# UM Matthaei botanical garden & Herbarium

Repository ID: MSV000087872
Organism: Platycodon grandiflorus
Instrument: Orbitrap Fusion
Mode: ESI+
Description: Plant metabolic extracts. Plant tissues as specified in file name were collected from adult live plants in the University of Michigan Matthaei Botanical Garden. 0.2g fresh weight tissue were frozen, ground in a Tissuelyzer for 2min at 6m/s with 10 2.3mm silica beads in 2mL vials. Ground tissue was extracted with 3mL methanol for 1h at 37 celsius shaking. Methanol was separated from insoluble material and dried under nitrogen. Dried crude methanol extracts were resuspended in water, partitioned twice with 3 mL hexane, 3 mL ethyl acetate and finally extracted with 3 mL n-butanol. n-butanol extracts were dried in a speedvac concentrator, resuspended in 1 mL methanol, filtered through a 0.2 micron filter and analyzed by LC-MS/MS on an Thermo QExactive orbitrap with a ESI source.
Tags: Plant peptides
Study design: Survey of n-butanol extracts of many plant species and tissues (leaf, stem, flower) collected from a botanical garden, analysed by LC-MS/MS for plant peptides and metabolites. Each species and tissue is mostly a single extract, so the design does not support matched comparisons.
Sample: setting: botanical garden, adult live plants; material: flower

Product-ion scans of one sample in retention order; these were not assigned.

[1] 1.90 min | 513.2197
{60.045 2478, 112.051 10000, 256.118 5000, 258.109 850}

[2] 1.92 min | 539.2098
{60.045 1993, 152.057 10000, 256.118 5444, 284.099 1005}

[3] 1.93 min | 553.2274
{60.045 2812, 152.057 10000, 166.072 1010, 270.133 3752, 284.098 991}

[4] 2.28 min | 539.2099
{60.045 2321, 152.057 10000, 256.118 5151, 284.099 751}

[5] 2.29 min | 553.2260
{60.045 2380, 152.057 10000, 166.072 6699, 256.118 1388, 270.134 2450, 284.099 669, 298.115 662}

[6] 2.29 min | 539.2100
{60.045 2346, 152.057 10000, 256.118 5469, 284.099 817}

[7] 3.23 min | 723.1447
{51.040 475, 59.015 504, 82.910 609, 101.849 551, 161.012 615, 219.018 3147, 237.028 2920, 271.733 839, 335.388 2167, 363.040 965, 381.049 4382, 399.059 10000, 424.344 1125, 461.322 793}

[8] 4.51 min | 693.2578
{82.919 385, 177.055 1359, 273.058 822, 335.332 644, 335.364 502, 369.033 539, 473.199 540, 515.211 556, 531.206 2222, 545.219 746, 570.593 414, 661.225 2141, 670.533 468, 693.257 10000}

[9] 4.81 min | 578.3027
{311.169 2319, 311.671 564, 332.175 600, 391.189 504, 391.689 1080, 392.195 10000, 392.697 2979, 393.198 601, 411.169 653}

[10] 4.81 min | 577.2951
{215.093 502, 296.119 1191, 301.155 1356, 310.161 1405, 310.662 697, 311.169 3108, 325.104 3308, 332.173 425, 335.395 494, 391.187 9551, 391.689 2830, 392.195 10000, 392.697 2391, 411.170 1414}

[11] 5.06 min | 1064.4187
{105.070 669, 133.065 1203, 161.060 8477, 193.086 10000, 335.370 533, 335.403 647}

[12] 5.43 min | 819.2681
{216.076 680, 232.071 412, 275.284 212, 361.125 329, 377.123 314, 415.085 824, 421.147 482, 437.145 414, 465.136 1285, 481.134 1088, 609.178 1670, 625.175 1183, 747.345 331, 819.267 10000}

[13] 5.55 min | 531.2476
{141.054 358, 159.065 441, 165.091 282, 287.056 205, 313.070 4332, 335.395 254, 351.185 428, 353.102 500, 355.081 2653, 369.193 454, 451.138 939, 495.128 259, 513.139 444, 531.250 10000}

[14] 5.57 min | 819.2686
{232.294 520, 391.142 609, 465.140 1151, 481.135 829, 609.177 2104, 625.175 921, 657.228 659, 747.245 791, 819.266 10000}

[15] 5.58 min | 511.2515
{349.198 10000, 398.186 401, 511.258 8447}

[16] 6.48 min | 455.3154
{70.053 605, 161.804 699, 279.277 803, 417.782 818, 455.315 10000}

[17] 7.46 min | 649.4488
{59.050 456, 131.107 523, 177.088 9619, 193.119 3623, 207.099 5566, 223.130 10000, 253.140 6235, 269.172 975, 283.151 444, 299.182 741, 369.224 534}

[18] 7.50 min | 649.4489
{59.050 414, 131.107 475, 177.088 10000, 193.119 3540, 207.099 5840, 223.130 9766, 253.140 6162, 269.172 921, 299.183 701, 369.225 626}

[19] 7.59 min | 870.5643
{459.217 333, 460.225 235, 492.251 271, 519.238 1312, 520.246 888, 531.238 1327, 533.254 526, 548.278 656, 560.242 207, 591.259 1085, 592.267 2432, 593.274 338, 838.538 360, 870.564 10000}

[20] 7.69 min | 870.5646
{459.217 302, 460.225 244, 492.252 265, 519.238 1237, 520.246 887, 531.239 1210, 533.254 621, 548.278 684, 560.240 197, 591.260 1095, 592.267 2493, 593.274 504, 838.536 340, 870.564 10000}

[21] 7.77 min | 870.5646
{459.218 354, 460.225 274, 492.252 266, 519.239 1392, 520.246 932, 531.239 1310, 533.254 556, 548.278 723, 560.241 182, 591.260 1161, 592.267 2495, 593.275 395, 838.538 333, 870.564 10000}

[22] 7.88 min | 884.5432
{473.195 289, 474.204 349, 533.218 1904, 534.225 972, 545.218 3435, 546.222 402, 547.233 1096, 562.256 707, 574.219 467, 605.239 3831, 606.246 3062, 607.255 497, 852.517 765, 884.543 10000}

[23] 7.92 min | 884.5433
{474.204 342, 517.221 327, 533.218 1682, 534.225 903, 545.218 3323, 546.223 377, 547.234 992, 562.257 728, 574.220 469, 605.239 3794, 606.246 2842, 607.255 432, 852.517 779, 884.543 10000}

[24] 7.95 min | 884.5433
{474.204 384, 517.224 352, 533.218 1968, 534.225 966, 545.218 3745, 546.223 360, 547.233 1095, 562.257 800, 574.219 496, 605.239 4033, 606.246 3242, 607.253 467, 852.518 760, 884.543 10000}

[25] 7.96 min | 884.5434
{517.224 341, 530.232 303, 533.218 1687, 534.225 875, 545.218 3411, 546.222 399, 547.233 1057, 562.257 692, 574.221 416, 605.239 3579, 606.246 2922, 607.253 459, 852.518 717, 884.543 10000}

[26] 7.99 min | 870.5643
{459.217 307, 460.225 266, 492.252 299, 519.239 1257, 520.246 868, 531.239 1234, 533.254 550, 548.278 595, 560.242 202, 591.260 1091, 592.267 2450, 593.275 349, 838.537 347, 870.564 10000}

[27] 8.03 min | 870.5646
{459.217 340, 460.225 250, 492.252 268, 519.239 1208, 520.246 905, 531.239 1242, 533.254 535, 548.278 643, 560.242 174, 591.260 1041, 592.267 2451, 593.274 352, 838.539 335, 870.564 10000}

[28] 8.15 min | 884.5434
{474.204 339, 506.230 296, 533.217 1787, 534.225 862, 545.218 3359, 546.222 398, 547.233 1118, 562.257 715, 574.220 474, 605.239 3662, 606.246 3042, 607.254 639, 852.517 704, 884.543 10000}

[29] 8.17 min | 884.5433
{473.197 342, 474.205 350, 533.217 1847, 534.225 1010, 545.218 3591, 546.222 375, 547.233 1293, 562.257 729, 574.219 523, 605.239 3921, 606.245 3005, 607.254 648, 852.517 733, 884.543 10000}

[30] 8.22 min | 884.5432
{474.205 362, 517.222 336, 533.218 1801, 534.225 923, 545.218 3525, 546.224 379, 547.233 1248, 562.257 712, 574.221 430, 605.239 3796, 606.246 3149, 607.254 768, 852.517 791, 884.543 10000}

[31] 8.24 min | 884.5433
{474.204 358, 530.231 334, 533.218 1696, 534.225 831, 545.218 3547, 546.224 360, 547.234 1139, 562.257 763, 574.219 388, 605.239 3735, 606.246 2908, 607.254 701, 852.518 795, 884.543 10000}

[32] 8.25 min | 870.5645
{459.217 349, 460.225 324, 492.252 282, 519.238 1287, 520.246 933, 531.239 1310, 533.254 643, 548.278 662, 560.241 226, 591.260 1109, 592.267 2537, 593.275 409, 838.537 343, 870.564 10000}

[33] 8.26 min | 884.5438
{474.203 348, 517.222 325, 533.218 1753, 534.225 927, 545.218 3254, 546.223 384, 547.234 1283, 562.256 674, 574.219 431, 605.239 3665, 606.246 2876, 607.254 670, 852.517 659, 884.543 10000}

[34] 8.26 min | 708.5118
{439.204 1428, 495.266 9463, 551.328 10000, 607.391 9023, 663.452 5054}

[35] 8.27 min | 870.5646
{459.217 323, 460.225 267, 492.251 307, 519.239 1437, 520.246 937, 531.239 1321, 533.254 512, 548.278 634, 560.241 186, 591.260 1125, 592.267 2443, 593.275 363, 838.539 393, 870.564 10000}

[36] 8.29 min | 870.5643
{459.217 361, 460.224 234, 492.252 314, 519.239 1323, 520.246 896, 531.239 1279, 533.254 551, 548.278 685, 560.242 200, 591.260 1075, 592.267 2598, 593.275 440, 838.538 331, 870.564 10000}

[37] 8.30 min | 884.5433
{473.195 304, 474.205 360, 533.217 1903, 534.225 947, 545.218 3376, 546.223 336, 547.233 1162, 562.256 686, 574.220 379, 605.239 3782, 606.246 2944, 607.254 705, 852.516 782, 884.543 10000}

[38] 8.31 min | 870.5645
{459.218 364, 460.225 240, 492.252 325, 519.238 1240, 520.246 933, 531.239 1233, 533.254 594, 548.278 635, 560.240 184, 591.260 1129, 592.267 2449, 593.275 445, 838.538 336, 870.564 10000}

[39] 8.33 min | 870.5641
{459.218 350, 460.225 228, 492.252 303, 519.239 1324, 520.246 900, 531.239 1282, 533.254 598, 548.278 635, 560.241 196, 591.260 1070, 592.267 2480, 593.275 489, 838.539 346, 870.564 10000}

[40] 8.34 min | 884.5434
{474.203 356, 517.222 351, 533.218 1919, 534.225 891, 545.218 3584, 546.223 326, 547.233 1157, 562.256 729, 574.220 453, 605.239 3635, 606.245 2917, 607.253 668, 852.516 798, 884.543 10000}

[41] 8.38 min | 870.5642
{459.217 344, 460.225 251, 492.252 256, 519.239 1182, 520.246 923, 531.239 1240, 533.254 566, 548.278 653, 560.241 152, 591.260 1042, 592.267 2460, 593.275 428, 838.539 322, 870.563 10000}

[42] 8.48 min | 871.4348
{298.951 650, 313.274 2210, 333.151 3065, 335.258 1477, 354.978 743, 372.988 1880, 407.187 698, 533.254 4379, 592.267 3489, 593.277 10000, 611.218 3093, 615.192 2157, 633.203 2320, 871.441 1269}

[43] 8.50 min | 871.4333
{298.952 2111, 313.273 6421, 333.151 10000, 335.258 4111, 336.967 1134, 354.978 2335, 372.989 5029, 407.189 1702, 533.253 2764, 592.271 2229, 593.278 5132, 611.218 4507, 615.193 2170, 633.202 2471}

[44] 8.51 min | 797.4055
{226.940 923, 282.966 1626, 311.258 457, 331.133 511, 333.151 10000, 389.175 909, 445.143 496, 463.154 1467, 469.144 3452, 543.185 451, 571.472 1003}

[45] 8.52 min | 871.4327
{298.952 2122, 313.273 6030, 333.151 10000, 335.258 3997, 336.968 1437, 354.978 2505, 372.989 5303, 407.187 1560, 533.256 1570, 592.270 1235, 593.280 2561, 611.218 4375, 615.191 2434, 633.203 2744}

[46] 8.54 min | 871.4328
{198.970 858, 298.952 2537, 313.273 7310, 333.151 10000, 335.258 4453, 336.965 820, 354.978 2590, 372.988 6338, 407.188 1746, 533.254 1510, 593.282 2576, 611.217 5454, 615.188 2408, 633.201 2157}

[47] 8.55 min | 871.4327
{198.969 1036, 262.931 768, 298.951 1724, 313.273 5649, 333.150 10000, 335.258 3787, 354.978 1769, 372.990 5908, 407.186 1866, 533.255 1417, 593.280 2539, 611.216 4443, 615.188 2568, 633.203 2452}
